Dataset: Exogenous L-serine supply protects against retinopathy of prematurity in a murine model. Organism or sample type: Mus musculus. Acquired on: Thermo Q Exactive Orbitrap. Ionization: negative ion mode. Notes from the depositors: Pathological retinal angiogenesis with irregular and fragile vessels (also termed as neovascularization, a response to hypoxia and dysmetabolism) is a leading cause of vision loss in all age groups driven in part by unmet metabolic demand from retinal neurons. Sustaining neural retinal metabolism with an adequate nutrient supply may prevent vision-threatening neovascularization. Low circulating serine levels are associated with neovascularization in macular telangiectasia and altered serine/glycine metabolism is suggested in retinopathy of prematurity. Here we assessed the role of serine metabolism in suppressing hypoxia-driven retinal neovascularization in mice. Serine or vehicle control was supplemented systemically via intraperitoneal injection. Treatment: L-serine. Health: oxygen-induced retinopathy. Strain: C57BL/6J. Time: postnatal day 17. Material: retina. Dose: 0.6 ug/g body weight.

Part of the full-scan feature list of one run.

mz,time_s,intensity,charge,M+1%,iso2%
137.0229,211,2.3e4,-,-,-
129.0543,213,3.5e4,-,-,-
200.0009,213,2.6e4,-,-,-
775.5453,213,2.4e4,-,-,-
134.0383,213,2.1e4,-,-,-
257.0048,213,2.0e4,-,-,-
100.6777,213,1.9e4,-,-,-
136.8617,213,1.8e4,-,-,-
716.5218,213,1.6e4,-,-,-
99.0550,213,1.5e4,-,-,-
103.0387,213,1.4e4,-,-,-
236.0915,214,5.0e4,-,-,-
78.3826,214,3.6e4,-,-,-
767.5404,214,3.1e4,-,-,-
121.0278,214,3.0e4,-,-,-
231.9041,214,2.6e4,-,-,-
168.9719,214,2.2e4,-,-,-
134.8647,214,1.9e4,-,-,-
166.9747,215,7.8e4,-,-,-
188.0927,215,5.4e4,-,-,-
303.0548,215,2.6e4,-,-,-
85.9983,215,2.4e4,-,-,-
157.3111,215,2.4e4,-,-,-
231.9994,215,2.3e4,-,-,-
311.2943,215,1.9e4,-,-,-
86.1885,215,1.8e4,-,-,-
751.5455,215,1.8e4,-,-,-
906.0970,215,1.8e4,-,-,-
69.8893,215,1.6e4,-,-,-
226.5257,215,1.6e4,-,-,-
166.0100,215,1.5e4,-,-,-
298.0213,215,1.5e4,-,-,-
121.9516,215,1.3e4,-,-,-
169.9691,217,8.5e4,-,-,-
164.9697,217,5.3e4,-,-,-
288.0370,217,5.2e4,-,-,-
254.9104,217,4.1e4,-,-,-
84.6890,217,4.1e4,-,-,-
78.3830,217,3.1e4,-,-,-
134.0388,217,3.1e4,-,-,-
574.8079,217,3.0e4,-,-,-
270.1098,217,2.9e4,-,-,-
245.1143,217,2.8e4,-,-,-
88.4875,217,2.8e4,-,-,-
69.9155,217,2.7e4,-,-,-
221.9377,217,2.5e4,-,-,-
166.5666,217,2.3e4,-,-,-
279.6608,217,2.3e4,-,-,-
256.9085,217,2.3e4,-,-,-
256.9947,217,2.1e4,-,-,-
78.3516,217,2.0e4,-,-,-
206.0668,217,1.8e4,-,-,-
187.2112,217,1.8e4,-,-,-
165.3915,217,1.8e4,-,-,-
103.0288,217,1.8e4,-,-,-
192.0763,217,1.8e4,-,-,-
296.1251,217,1.7e4,-,-,-
312.0371,217,1.7e4,-,-,-
629.2416,217,1.7e4,-,-,-
827.7160,217,1.7e4,-,-,-
165.3894,217,1.6e4,-,-,-
107.0601,217,1.6e4,-,-,-
84.5263,217,1.5e4,-,-,-
183.0297,217,1.5e4,-,-,-
115.5192,217,1.4e4,-,-,-
281.1051,217,1.4e4,-,-,-
233.9018,217,1.3e4,-,-,-
848.6002,218,7.1e4,1,48,-
215.0671,218,6.5e4,-,-,-
774.5422,218,4.0e4,-,-,-
202.1069,218,3.9e4,-,-,-
822.5822,218,2.7e4,-,-,-
157.3094,218,2.4e4,-,-,-
88.4866,218,2.4e4,-,-,-
200.0273,218,2.2e4,-,-,-
489.7770,218,1.8e4,-,-,-
132.9976,218,1.7e4,-,-,-
67.6384,218,1.4e4,-,-,-
210.0051,218,1.4e4,-,-,-
83.8196,218,1.4e4,-,-,-
257.2386,218,1.3e4,-,-,-
135.0050,220,9.3e4,-,-,-
766.5381,220,7.2e4,-,-,-
84.6898,220,3.4e4,-,-,-
73.0282,220,2.4e4,-,-,-
185.0566,220,2.0e4,-,-,-
78.3836,220,1.9e4,-,-,-
115.5747,220,1.7e4,-,-,-
78.3517,220,1.6e4,-,-,-
87.2979,220,1.6e4,-,-,-
906.0880,220,1.6e4,-,-,-
229.9839,220,1.5e4,-,-,-
183.9682,220,1.4e4,-,-,-
67.3340,220,1.4e4,-,-,-
164.8984,221,4.1e4,-,-,-
67.0289,221,4.0e4,-,-,-
69.0081,221,3.9e4,-,-,-
204.9989,221,3.8e4,-,-,-
107.9327,221,2.7e4,-,-,-
135.0377,221,2.3e4,-,-,-
418.9255,221,2.2e4,-,-,-
236.9185,221,2.0e4,-,-,-
256.0940,221,1.8e4,-,-,-
69.9164,221,1.8e4,-,-,-
85.0394,221,1.6e4,-,-,-
224.9365,221,1.3e4,-,-,-
135.0297,222,6.0e4,-,-,-
162.9014,222,5.5e4,-,-,-
222.9383,222,3.0e4,-,-,-
121.0280,222,2.4e4,-,-,-
190.0800,222,2.2e4,-,-,-
253.0493,222,1.9e4,-,-,-
93.0275,222,1.8e4,-,-,-
123.0378,222,1.7e4,-,-,-
115.0750,223,6.0e4,-,-,-
135.0026,223,4.1e4,-,-,-
222.0250,223,3.1e4,-,-,-
750.5427,223,2.6e4,-,-,-
171.0105,223,2.2e4,-,-,-
88.4869,223,2.2e4,-,-,-
462.2957,223,1.8e4,-,-,-
246.0984,223,1.6e4,-,-,-
684.0990,223,1.3e4,-,-,-
203.8675,225,1.6e4,-,-,-
191.0752,225,1.4e4,-,-,-
106.0594,226,1.1e5,-,-,-
192.0320,226,8.2e4,-,-,-
107.0547,226,3.8e4,-,-,-
94.9959,226,2.6e4,-,-,-
212.8332,228,1.3e4,-,-,-
371.9326,230,4.4e4,-,-,-
96.9835,230,1.8e4,-,-,-
267.2317,230,1.6e4,-,-,-
254.1147,230,1.2e4,-,-,-
83.0106,232,1.2e4,-,-,-
133.9777,233,9.6e4,-,-,-
188.0007,233,2.5e4,-,-,-
131.0698,235,6.3e4,-,-,-
203.9957,235,1.2e4,-,-,-
153.0653,236,1.5e4,-,-,-
199.0974,237,1.8e4,-,-,-
150.9963,237,1.5e4,-,-,-
194.9722,237,1.2e4,-,-,-
134.0456,239,7.5e4,-,-,-
157.0855,239,2.1e4,-,-,-
257.2384,239,1.6e4,-,-,-
167.9955,239,1.6e4,-,-,-
129.0905,239,1.3e4,-,-,-
236.0771,240,3.9e4,-,-,-
74.9895,240,2.9e4,-,-,-
205.8656,240,2.0e4,-,-,-
75.0074,240,1.9e4,-,-,-
156.9391,240,1.7e4,-,-,-
252.0721,240,1.6e4,-,-,-
254.1033,240,1.2e4,-,-,-
217.0909,240,1.2e4,-,-,-
99.0550,243,1.6e4,-,-,-
205.1080,244,1.5e4,-,-,-
92.0203,244,1.3e4,-,-,-
170.0708,245,2.6e4,-,-,-
167.0558,245,1.9e4,-,-,-
93.0000,245,1.7e4,-,-,-
109.0598,245,1.2e4,-,-,-
126.0294,247,2.7e4,-,-,-
177.0403,247,2.6e4,-,-,-
163.0690,247,1.5e4,-,-,-
281.1143,247,1.3e4,-,-,-
126.0657,247,1.2e4,-,-,-
228.0990,248,1.5e4,-,-,-
87.0438,248,1.3e4,-,-,-
226.0913,248,1.3e4,-,-,-
161.0238,249,1.3e4,-,-,-
100.6787,249,1.2e4,-,-,-
99.0009,251,3.1e4,-,-,-
176.0450,251,2.9e4,-,-,-
211.0201,251,2.1e4,-,-,-
241.1193,251,1.7e4,-,-,-
186.0406,251,1.7e4,-,-,-
78.3830,251,1.4e4,-,-,-
103.0386,251,1.4e4,-,-,-
173.0565,251,1.3e4,-,-,-
164.0371,252,3.4e4,-,-,-
250.9556,252,2.4e4,-,-,-
96.0316,254,2.2e4,-,-,-
168.0762,254,1.9e4,-,-,-
106.0193,255,1.0e5,-,-,-
248.9573,255,5.5e4,-,-,-
94.0033,255,1.9e4,-,-,-
268.0939,255,1.8e4,-,-,-
209.0851,255,1.8e4,-,-,-
107.0600,255,1.7e4,-,-,-
124.0582,255,1.7e4,-,-,-
221.9378,255,1.6e4,-,-,-
84.6906,255,1.6e4,-,-,-
128.0160,255,1.5e4,-,-,-
203.0671,255,1.4e4,-,-,-
109.0186,255,1.3e4,-,-,-
279.1099,255,1.3e4,-,-,-
91.0124,255,1.2e4,-,-,-
176.0193,256,8.6e4,-,-,-
